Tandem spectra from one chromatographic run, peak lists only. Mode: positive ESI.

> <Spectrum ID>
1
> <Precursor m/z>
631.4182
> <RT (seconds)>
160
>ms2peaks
(301.1414,100)
(353.2671,14)
(596.4302,3)
(631.4276,45)

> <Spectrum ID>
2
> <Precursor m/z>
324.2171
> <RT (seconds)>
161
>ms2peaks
(82.9909,3)
(84.0790,2)
(149.0221,43)
(181.0597,4)
(195.1175,2)
(198.1257,2)
(205.0850,24)
(223.1109,7)
(223.1531,2)
(240.1362,3)
(242.2465,5)
(279.1575,44)
(282.1685,5)
(282.1797,6)
(289.1698,6)
(289.2010,5)
(306.1781,2)
(306.2785,4)
(307.1783,4)
(307.2363,6)
(307.2731,3)
(324.2168,100)

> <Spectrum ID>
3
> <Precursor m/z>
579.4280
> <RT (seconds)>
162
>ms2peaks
(301.1411,100)
(570.9152,4)
(579.4274,21)

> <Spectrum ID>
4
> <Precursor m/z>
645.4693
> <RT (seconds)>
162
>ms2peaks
(89.0577,1)
(133.0840,3)
(177.1082,2)
(214.1147,1)
(313.2846,2)
(315.2278,10)
(367.2349,5)
(454.3747,1)
(459.2750,3)
(460.2828,3)
(470.3535,2)
(482.4045,3)
(504.3887,2)
(560.4062,2)
(583.2274,3)
(583.2576,2)
(585.3441,2)
(610.4375,6)
(610.4740,2)
(628.4351,5)
(636.9510,9)
(645.4752,100)

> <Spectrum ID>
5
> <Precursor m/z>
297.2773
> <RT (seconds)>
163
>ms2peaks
(121.0280,3)
(122.0312,2)
(149.0223,99)
(150.0257,100)
(205.0851,11)
(206.0892,28)
(210.1591,2)
(265.2204,3)
(280.1632,39)
(297.2788,14)

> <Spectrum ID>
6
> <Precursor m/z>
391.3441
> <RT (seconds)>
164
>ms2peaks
(57.0717,2)
(71.0870,3)
(113.1322,3)
(149.0227,100)
(167.0334,13)
(261.1465,3)
(279.1608,9)

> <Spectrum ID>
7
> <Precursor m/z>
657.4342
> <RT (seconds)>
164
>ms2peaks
(301.1403,100)
(379.2830,14)

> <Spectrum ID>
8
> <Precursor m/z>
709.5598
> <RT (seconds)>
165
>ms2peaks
(353.2650,100)
(379.2816,98)
(709.5587,22)

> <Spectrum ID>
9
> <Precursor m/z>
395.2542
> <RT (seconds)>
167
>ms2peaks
(69.0718,2)
(93.0677,2)
(95.0890,2)
(133.1002,2)
(135.1196,3)
(189.0922,12)
(195.1012,5)
(243.1344,2)
(321.2120,32)
(349.2757,2)
(363.2740,2)
(363.2988,3)
(367.3023,2)
(377.2528,2)
(377.2762,2)
(377.3290,2)
(377.3480,2)
(378.2592,8)
(378.2771,2)
(378.2852,2)
(378.3261,5)
(395.2564,100)

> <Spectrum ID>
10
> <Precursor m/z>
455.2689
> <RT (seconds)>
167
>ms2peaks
(321.2101,100)
(395.2474,24)
(455.2682,73)

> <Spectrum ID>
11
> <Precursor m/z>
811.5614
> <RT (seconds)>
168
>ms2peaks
(321.2101,37)
(395.2487,27)
(455.2693,92)
(659.4937,13)
(677.5021,3)
(751.5356,21)
(811.5638,100)

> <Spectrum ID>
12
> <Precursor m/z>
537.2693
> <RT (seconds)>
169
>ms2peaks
(213.0061,5)
(379.2883,5)
(403.2123,19)
(477.2494,100)
(537.2751,33)

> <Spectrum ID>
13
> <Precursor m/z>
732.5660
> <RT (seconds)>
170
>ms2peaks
(184.0708,4)
(247.2406,5)
(248.2424,5)
(265.2613,6)
(266.2565,17)
(284.2607,6)
(339.2922,15)
(340.2935,23)
(341.3014,17)
(357.3033,30)
(358.3034,58)
(359.3062,38)
(374.3275,16)
(375.3310,24)
(376.2754,42)
(376.3306,23)
(376.7728,12)
(547.3206,5)
(547.3419,9)
(554.4213,40)
(554.9227,22)
(732.5579,100)

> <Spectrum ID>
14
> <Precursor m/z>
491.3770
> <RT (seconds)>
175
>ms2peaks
(89.0611,5)
(133.0853,6)
(177.1107,5)
(221.1420,2)
(267.0400,2)
(306.1250,6)
(309.1859,2)
(313.3093,2)
(362.1892,14)
(362.2208,6)
(370.7354,4)
(418.2531,13)
(431.2115,2)
(431.3206,3)
(435.2225,6)
(456.3293,3)
(456.3536,3)
(474.3142,40)
(474.3770,2)
(482.8577,35)
(483.3647,4)
(491.3718,100)

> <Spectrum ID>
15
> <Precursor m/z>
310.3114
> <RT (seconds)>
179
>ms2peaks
(72.0459,2)
(101.0588,3)
(101.0670,1)
(102.1223,1)
(127.0840,1)
(149.0273,3)
(155.1150,2)
(166.1252,2)
(209.1187,3)
(219.1057,1)
(227.1378,2)
(237.1102,5)
(250.1783,5)
(251.1431,2)
(252.1714,2)
(265.1794,4)
(268.1235,4)
(275.2757,2)
(279.1565,1)
(293.1781,19)
(293.2830,3)
(310.3100,100)

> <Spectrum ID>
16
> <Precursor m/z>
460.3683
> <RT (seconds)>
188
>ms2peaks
(59.0620,18)
(177.1585,6)
(187.0958,10)
(302.1481,12)
(309.2250,10)
(313.2773,37)
(347.2916,10)
(353.3186,6)
(379.3213,14)
(383.3096,8)
(393.3333,9)
(400.3242,9)
(401.3416,8)
(407.3514,7)
(411.3013,7)
(411.3441,26)
(419.2899,51)
(425.3254,100)
(425.3719,16)
(442.3705,13)
(443.2850,8)
(443.3377,18)

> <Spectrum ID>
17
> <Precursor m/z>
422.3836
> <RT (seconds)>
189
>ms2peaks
(89.0622,5)
(133.0868,7)
(177.1154,3)
(195.1206,8)
(195.1317,4)
(321.2030,3)
(323.2278,5)
(340.2018,4)
(351.3069,6)
(369.3072,4)
(387.3369,6)
(404.3542,5)
(405.2491,2)
(405.2983,3)
(405.3580,100)
(422.3774,52)

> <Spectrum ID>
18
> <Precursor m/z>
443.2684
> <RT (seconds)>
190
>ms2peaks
(123.1177,3)
(256.2627,6)
(309.2110,37)
(322.3101,3)
(323.2264,100)
(324.2247,3)
(383.2498,26)
(425.3758,27)
(443.2663,54)

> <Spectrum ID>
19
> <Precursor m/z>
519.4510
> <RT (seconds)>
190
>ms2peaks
(59.0635,14)
(159.0638,14)
(160.0649,4)
(292.2077,3)
(381.2926,3)
(381.3104,3)
(382.3049,30)
(389.2940,5)
(399.2862,5)
(400.2711,6)
(441.3359,3)
(442.3179,15)
(446.3633,4)
(459.2523,3)
(475.3752,100)
(484.3482,3)
(484.3777,4)
(491.3695,5)
(502.3292,3)
(502.3989,23)
(502.4192,4)
(519.4465,97)

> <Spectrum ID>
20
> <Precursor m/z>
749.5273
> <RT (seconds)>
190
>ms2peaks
(184.0695,1)
(367.2809,7)
(391.2035,2)
(391.2240,2)
(405.2231,4)
(405.2363,1)
(405.2969,14)
(405.3424,2)
(437.2523,2)
(465.2510,14)
(615.4621,11)
(629.4806,26)
(689.4993,51)
(707.4990,3)
(713.5645,1)
(749.5264,100)

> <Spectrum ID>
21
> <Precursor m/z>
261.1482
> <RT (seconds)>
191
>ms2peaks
(79.0534,8)
(98.9718,23)
(98.9796,92)
(99.9775,9)
(107.0772,39)
(121.1031,21)
(140.0032,72)
(141.0030,61)
(158.9889,95)
(159.0262,12)
(159.9986,24)
(160.0347,95)
(201.0188,53)
(201.0708,100)
(226.1737,28)
(243.1389,29)
(244.1612,29)
(261.1494,46)

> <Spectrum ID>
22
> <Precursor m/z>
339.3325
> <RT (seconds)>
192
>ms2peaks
(59.0638,4)
(60.0669,2)
(83.0865,3)
(95.0807,3)
(98.9782,2)
(109.0979,2)
(114.9612,2)
(121.1039,3)
(127.0825,2)
(219.0164,4)
(238.1426,2)
(239.1412,2)
(266.2821,5)
(268.2902,2)
(279.2328,2)
(279.2422,2)
(281.1741,4)
(296.2924,14)
(310.3130,9)
(311.3151,2)
(321.2667,5)
(339.3348,100)

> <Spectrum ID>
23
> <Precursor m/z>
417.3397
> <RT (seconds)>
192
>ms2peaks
(59.0626,2)
(107.0862,1)
(129.0495,2)
(131.0838,2)
(139.1247,1)
(145.0971,3)
(147.1068,1)
(151.1532,2)
(161.1296,5)
(167.0936,1)
(255.2154,6)
(273.2204,18)
(353.3074,2)
(353.3317,4)
(354.3282,1)
(376.2502,2)
(381.3150,7)
(382.3319,4)
(399.3238,43)
(400.3351,2)
(400.3552,6)
(417.3364,100)

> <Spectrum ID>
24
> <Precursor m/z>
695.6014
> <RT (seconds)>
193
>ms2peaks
(350.3038,4)
(351.3077,100)
(580.5360,11)
(695.6028,39)

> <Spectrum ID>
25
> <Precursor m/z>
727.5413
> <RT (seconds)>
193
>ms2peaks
(309.2090,12)
(323.2252,14)
(383.2491,5)
(443.2669,18)
(607.4969,19)
(667.5189,100)
(727.5358,15)

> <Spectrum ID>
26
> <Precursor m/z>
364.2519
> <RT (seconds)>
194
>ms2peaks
(149.0233,3)
(150.0274,3)
(151.0969,5)
(255.2556,3)
(323.2242,100)
(323.3135,41)
(327.2939,3)
(328.2985,2)
(329.2972,40)
(346.3067,3)
(347.2430,3)
(347.3056,29)

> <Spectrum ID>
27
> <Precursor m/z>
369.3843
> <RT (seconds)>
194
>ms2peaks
(324.3263,84)
(369.3848,100)

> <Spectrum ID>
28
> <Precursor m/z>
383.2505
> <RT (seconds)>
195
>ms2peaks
(301.1415,12)
(323.2256,100)
(323.3125,7)
(324.2292,3)
(365.3208,3)
(383.2516,21)

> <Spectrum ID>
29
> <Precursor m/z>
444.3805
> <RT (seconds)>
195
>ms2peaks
(59.0627,39)
(185.1187,1)
(188.1292,1)
(310.1968,1)
(323.2272,7)
(324.2288,22)
(363.2912,1)
(363.3190,1)
(377.3333,1)
(383.2447,1)
(384.2499,6)
(395.3504,1)
(409.3493,1)
(409.3728,1)
(426.3747,4)
(427.3744,2)
(444.3809,100)

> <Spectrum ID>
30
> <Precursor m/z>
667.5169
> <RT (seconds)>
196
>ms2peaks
(277.1522,1)
(301.1454,2)
(309.2099,12)
(323.2245,60)
(323.3111,19)
(339.2863,3)
(340.2913,2)
(350.3014,3)
(351.2870,1)
(351.3060,8)
(372.3288,2)
(382.2629,1)
(552.5060,18)
(552.5417,4)
(607.3771,5)
(607.4124,2)
(607.4951,55)
(607.5422,4)
(649.4099,2)
(649.4559,4)
(650.5132,2)
(667.5156,100)

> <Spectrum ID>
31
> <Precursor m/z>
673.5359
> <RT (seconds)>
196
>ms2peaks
(227.1234,11)
(329.2428,100)
(367.2294,5)
(367.2768,11)
(382.2350,7)
(389.2570,15)
(394.2968,4)
(395.3043,11)
(399.2407,19)
(400.2399,17)
(400.2617,3)
(467.3715,5)
(468.3555,5)
(468.3802,19)
(483.3534,4)
(483.3758,7)
(484.3784,10)
(532.4158,6)
(613.5030,68)
(631.5332,6)
(638.4711,53)
(656.4728,16)

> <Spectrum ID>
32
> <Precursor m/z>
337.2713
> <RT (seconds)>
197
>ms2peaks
(59.0627,100)
(279.0947,3)
(320.3046,2)
(337.2715,40)

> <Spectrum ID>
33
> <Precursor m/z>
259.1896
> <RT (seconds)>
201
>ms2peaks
(59.0592,9)
(88.1162,8)
(97.9884,6)
(98.9773,51)
(129.0594,3)
(140.0060,3)
(140.0636,5)
(157.1213,7)
(158.0102,100)
(158.0879,5)
(200.0885,6)
(200.1095,8)
(200.1295,18)
(224.1317,10)
(224.1852,4)
(241.1658,2)
(242.1224,7)
(242.1488,2)
(242.2158,9)

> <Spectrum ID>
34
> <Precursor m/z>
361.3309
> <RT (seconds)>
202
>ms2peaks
(63.0453,3)
(71.0909,5)
(105.0354,4)
(106.0355,3)
(113.1310,3)
(119.0738,5)
(139.1515,4)
(163.0766,29)
(164.0766,29)
(231.0180,4)
(240.9827,10)
(240.9898,7)
(245.1516,3)
(278.1575,3)
(301.1360,42)
(301.2489,3)
(302.1376,10)
(312.3050,6)
(344.1520,4)
(344.2826,5)
(344.3162,11)
(361.3337,100)

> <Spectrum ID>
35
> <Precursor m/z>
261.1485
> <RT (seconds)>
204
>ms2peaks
(98.9748,100)
(99.9785,47)
(139.0067,4)
(139.9997,21)
(140.0069,34)
(141.0029,16)
(142.0871,4)
(158.9995,21)
(159.0338,44)
(159.9949,11)
(160.0050,11)
(160.0352,51)
(177.0770,4)
(201.0539,45)
(220.0844,13)
(226.1507,9)
(226.1773,14)
(244.1472,5)

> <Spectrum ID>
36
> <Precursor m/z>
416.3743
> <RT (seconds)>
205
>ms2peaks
(88.1120,3)
(111.0460,4)
(129.0556,8)
(149.0937,4)
(159.1163,3)
(161.1311,4)
(171.1207,3)
(175.0185,4)
(211.2036,8)
(221.2281,2)
(303.1436,6)
(349.2896,7)
(353.3159,5)
(356.2908,3)
(363.3071,8)
(367.2948,9)
(381.3274,31)
(381.3459,18)
(398.3448,12)
(399.2647,7)
(399.2823,2)
(399.3331,100)

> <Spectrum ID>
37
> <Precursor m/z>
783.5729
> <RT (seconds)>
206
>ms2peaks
(301.1435,3)
(365.3002,3)
(393.2970,100)
(413.2675,50)
(441.2971,3)
(766.6530,4)
(783.5805,57)

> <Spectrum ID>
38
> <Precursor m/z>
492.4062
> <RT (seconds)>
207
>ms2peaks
(60.0825,2)
(101.1092,2)
(102.1275,100)
(149.0203,2)
(214.1569,2)
(251.0499,5)
(301.1467,2)
(307.1097,8)
(363.1737,23)
(391.2776,4)
(419.2412,18)
(457.3280,2)
(475.3043,41)
(492.4048,83)

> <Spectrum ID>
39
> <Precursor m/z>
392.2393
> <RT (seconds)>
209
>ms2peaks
(57.0725,2)
(71.0871,3)
(113.1321,2)
(149.0233,100)
(150.0265,50)
(167.0337,14)
(168.0365,7)
(262.1526,3)
(279.1583,5)
(280.1620,8)

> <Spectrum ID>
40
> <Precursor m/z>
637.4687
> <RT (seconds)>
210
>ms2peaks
(85.1003,1)
(89.0621,3)
(133.0866,5)
(175.0944,1)
(177.1123,4)
(183.2082,1)
(221.1373,3)
(265.1663,1)
(309.1951,1)
(341.3420,2)
(358.3685,1)
(358.3888,1)
(359.3730,2)
(414.2722,1)
(494.3056,1)
(502.8136,1)
(517.3149,2)
(577.3373,1)
(577.3813,1)
(628.9584,15)
(629.4578,6)
(637.4697,100)

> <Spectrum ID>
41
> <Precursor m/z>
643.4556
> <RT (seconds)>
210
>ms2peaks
(251.1215,2)
(252.1346,3)
(253.1194,4)
(301.0742,2)
(301.1408,100)
(365.1176,3)
(365.1333,9)
(365.3019,61)
(413.2574,2)
(538.4158,2)
(539.2676,4)
(583.3488,2)
(599.2093,3)
(626.4101,2)
(643.4520,48)

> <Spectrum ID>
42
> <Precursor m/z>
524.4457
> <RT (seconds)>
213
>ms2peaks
(59.0625,29)
(132.1397,13)
(133.0856,15)
(171.1377,15)
(283.1724,16)
(309.2848,26)
(339.2893,24)
(385.3342,24)
(443.3980,15)
(464.2609,22)
(464.2823,37)
(464.3149,33)
(471.4073,13)
(480.3409,11)
(480.4072,14)
(489.3647,14)
(489.4201,15)
(506.4046,16)
(506.4380,25)
(506.4660,8)
(507.3746,11)
(507.4240,100)

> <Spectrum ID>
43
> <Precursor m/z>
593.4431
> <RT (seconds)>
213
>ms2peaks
(89.0598,4)
(133.0852,6)
(155.0988,1)
(177.1108,4)
(199.1261,1)
(221.1382,2)
(265.1617,1)
(309.1831,1)
(341.3404,2)
(353.2205,1)
(385.3708,2)
(450.2761,1)
(450.7780,1)
(458.7872,2)
(459.2902,1)
(564.3631,1)
(576.4196,1)
(584.9285,21)
(585.4314,8)
(591.3624,1)
(591.5486,1)
(593.4429,100)

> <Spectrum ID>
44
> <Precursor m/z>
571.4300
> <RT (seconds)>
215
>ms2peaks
(89.0606,4)
(133.0858,7)
(155.0980,1)
(177.1110,4)
(199.1229,1)
(221.1367,2)
(265.1641,1)
(309.1913,1)
(341.3403,2)
(353.2161,1)
(355.7860,1)
(385.3629,1)
(397.2482,1)
(413.2693,3)
(428.2577,2)
(436.7774,2)
(547.3295,1)
(554.4073,1)
(562.9164,25)
(563.4173,7)
(569.6102,1)
(571.4285,100)

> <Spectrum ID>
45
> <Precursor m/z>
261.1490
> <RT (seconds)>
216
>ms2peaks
(98.0012,5)
(98.9756,100)
(99.9774,24)
(99.9889,7)
(140.0040,19)
(140.9764,6)
(141.0056,32)
(158.9944,3)
(159.0341,13)
(160.0012,4)
(160.0292,18)
(160.0426,9)
(178.0607,9)
(201.0182,3)
(219.1349,3)
(220.0185,7)
(244.1561,11)
(244.1914,4)

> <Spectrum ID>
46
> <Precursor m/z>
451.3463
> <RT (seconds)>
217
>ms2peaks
(59.0626,16)
(60.0647,4)
(60.0813,2)
(84.0837,1)
(335.2464,1)
(363.2754,2)
(365.3096,1)
(368.1747,1)
(378.3744,1)
(391.2248,1)
(391.2946,2)
(391.3602,1)
(392.2592,1)
(392.2868,2)
(409.2414,1)
(416.1861,1)
(433.2215,1)
(433.3441,1)
(433.4108,5)
(434.2310,1)
(434.4478,1)
(451.3453,100)

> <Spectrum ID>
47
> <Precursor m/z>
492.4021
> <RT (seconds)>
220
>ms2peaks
(60.0862,4)
(88.1110,3)
(101.1069,4)
(102.1273,100)
(149.0233,6)
(251.0506,12)
(301.1411,6)
(307.1072,11)
(362.1923,3)
(363.1687,30)
(363.1974,3)
(369.0192,4)
(391.2808,10)
(411.0954,11)
(419.2314,15)
(419.2472,12)
(457.2657,3)
(474.4173,2)
(475.1797,8)
(475.2000,4)
(475.3025,56)
(492.4074,98)

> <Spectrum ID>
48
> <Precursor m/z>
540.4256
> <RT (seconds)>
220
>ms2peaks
(149.0935,3)
(163.1155,4)
(165.0895,11)
(189.0909,5)
(191.1052,29)
(193.0837,3)
(207.1023,4)
(209.1200,6)
(211.0957,7)
(217.0830,3)
(235.0950,10)
(253.1072,34)
(271.1172,8)
(480.2538,3)
(480.2782,4)
(487.3795,5)
(491.4041,3)
(499.2998,7)
(499.3261,5)
(522.4104,3)
(523.4014,59)
(540.4297,100)

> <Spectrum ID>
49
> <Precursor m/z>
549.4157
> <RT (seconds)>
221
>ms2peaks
(71.0863,1)
(89.0600,3)
(133.0851,5)
(177.1115,5)
(199.1218,2)
(221.1348,3)
(271.1294,2)
(297.3220,2)
(317.1110,5)
(353.2175,1)
(377.1294,3)
(385.3688,2)
(403.3727,1)
(406.2547,2)
(414.7593,2)
(489.2534,8)
(491.2650,1)
(532.3204,2)
(532.3923,3)
(540.9011,26)
(541.4037,6)
(549.4172,100)

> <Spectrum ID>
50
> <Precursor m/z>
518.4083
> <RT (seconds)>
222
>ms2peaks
(121.1014,2)
(159.0639,60)
(227.1301,3)
(245.1404,6)
(313.2740,8)
(323.2292,3)
(324.2385,7)
(381.3019,100)
(398.2690,3)
(437.3736,3)
(441.3030,10)
(441.3174,8)
(441.3296,26)
(458.2815,12)
(458.3070,13)
(475.2892,6)
(475.3257,5)
(483.3245,2)
(483.3658,32)
(501.3364,20)
(501.3634,5)
(501.4074,6)

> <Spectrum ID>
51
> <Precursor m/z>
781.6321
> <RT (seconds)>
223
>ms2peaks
(184.0697,5)
(380.0827,2)
(381.2968,100)
(391.3186,11)
(413.2515,3)
(413.2728,11)
(503.4479,3)
(763.4623,4)
(763.5354,2)
(764.5556,6)
(781.6407,88)

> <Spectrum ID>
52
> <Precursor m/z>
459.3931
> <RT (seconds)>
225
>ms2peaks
(59.0613,56)
(69.0453,7)
(88.1122,2)
(149.0221,2)
(167.1057,1)
(287.2214,2)
(295.1924,2)
(301.1421,14)
(315.1915,2)
(340.3345,2)
(392.3438,2)
(399.2993,2)
(424.4039,1)
(442.3586,3)
(459.3949,100)

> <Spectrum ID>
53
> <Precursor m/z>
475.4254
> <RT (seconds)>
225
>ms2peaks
(59.0643,2)
(85.0753,1)
(123.1173,3)
(251.0443,1)
(306.1364,1)
(307.1281,1)
(336.2844,2)
(336.2975,2)
(362.1886,1)
(363.1801,3)
(363.1996,1)
(374.3501,1)
(384.3168,1)
(402.3354,15)
(415.1469,2)
(415.2668,1)
(419.2299,2)
(419.2550,2)
(425.3741,1)
(440.3542,2)
(458.3134,1)
(475.4242,100)

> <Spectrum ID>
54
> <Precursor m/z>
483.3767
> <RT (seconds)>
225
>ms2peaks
(89.0602,4)
(133.0830,4)
(177.1086,4)
(221.1342,2)
(270.2783,7)
(340.2169,4)
(348.7142,2)
(349.2391,9)
(423.3235,100)
(465.3244,2)
(466.3459,5)
(466.3618,2)
(466.4287,4)
(466.8465,3)
(474.8599,30)
(475.3552,8)
(483.3758,63)

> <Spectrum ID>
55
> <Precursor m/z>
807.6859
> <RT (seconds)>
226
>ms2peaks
(339.2945,1)
(340.2798,1)
(407.3145,7)
(407.3503,27)
(413.2600,1)
(415.2834,1)
(417.3364,1)
(417.3743,2)
(425.3590,1)
(789.4979,1)
(789.5417,1)
(789.5764,1)
(807.6761,100)

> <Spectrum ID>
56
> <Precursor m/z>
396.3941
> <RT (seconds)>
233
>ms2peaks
(59.0634,73)
(118.0996,6)
(118.1220,8)
(135.1154,4)
(154.0284,4)
(158.1200,5)
(172.0391,5)
(197.1240,5)
(295.2010,3)
(336.3324,7)
(338.3492,5)
(351.3582,4)
(361.3152,4)
(364.3101,4)
(364.3356,5)
(378.3226,10)
(379.2177,7)
(379.2681,8)
(379.2926,5)
(379.3197,11)
(379.3510,4)
(396.3937,100)

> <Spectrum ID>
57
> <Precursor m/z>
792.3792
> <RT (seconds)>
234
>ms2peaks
(657.2773,10)
(697.3063,7)
(775.3536,100)
(792.3810,17)

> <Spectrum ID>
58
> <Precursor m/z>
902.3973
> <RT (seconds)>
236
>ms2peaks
(649.2119,4)
(689.2430,5)
(767.2896,11)
(807.3212,9)
(885.3676,100)
(886.3688,14)
(902.3943,11)

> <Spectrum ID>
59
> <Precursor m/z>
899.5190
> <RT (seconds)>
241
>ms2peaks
(184.0805,3)
(864.6512,6)
(881.6127,6)
(885.3820,4)
(890.3721,14)
(891.3391,17)
(891.3821,100)
(892.3717,52)
(895.4078,3)
(899.5134,13)

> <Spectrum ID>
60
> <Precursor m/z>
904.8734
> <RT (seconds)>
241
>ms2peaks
(691.2497,2)
(768.2975,2)
(769.2985,6)
(770.3006,5)
(809.3301,4)
(810.3315,4)
(885.3691,23)
(886.3739,10)
(887.3749,49)
(888.3779,100)
(889.3731,3)
(904.8729,6)

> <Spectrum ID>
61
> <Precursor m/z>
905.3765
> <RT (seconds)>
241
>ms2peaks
(769.2975,3)
(770.3004,5)
(810.3323,5)
(885.3711,8)
(886.3738,10)
(887.3779,6)
(888.3790,100)

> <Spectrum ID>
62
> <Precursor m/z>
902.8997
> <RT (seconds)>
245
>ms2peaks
(649.2125,3)
(650.2163,3)
(689.2437,3)
(690.2473,3)
(767.2910,8)
(768.2935,10)
(807.3228,5)
(808.3252,8)
(885.3673,64)
(886.3707,100)
(887.3701,6)
(902.8983,4)

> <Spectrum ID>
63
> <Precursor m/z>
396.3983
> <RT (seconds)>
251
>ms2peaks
(59.0627,85)
(88.1113,2)
(118.0860,3)
(118.1178,2)
(172.0382,4)
(295.1740,3)
(295.1845,5)
(295.2000,3)
(321.3160,3)
(336.1990,3)
(337.3349,3)
(338.3362,6)
(378.2684,7)
(378.3151,3)
(379.3031,5)
(379.3340,3)
(379.3625,3)
(396.3957,100)

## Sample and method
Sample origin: Mus musculus
Sample: method: QTOF positive mode; material: macrophages; treatment: adipocyte conditioned medium, palmitate + oleate; genotype: RAGE knockout
Dataset: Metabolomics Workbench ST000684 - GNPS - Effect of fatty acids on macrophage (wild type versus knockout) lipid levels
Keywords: Metabolomics Workbench, ST000684, MS analysis
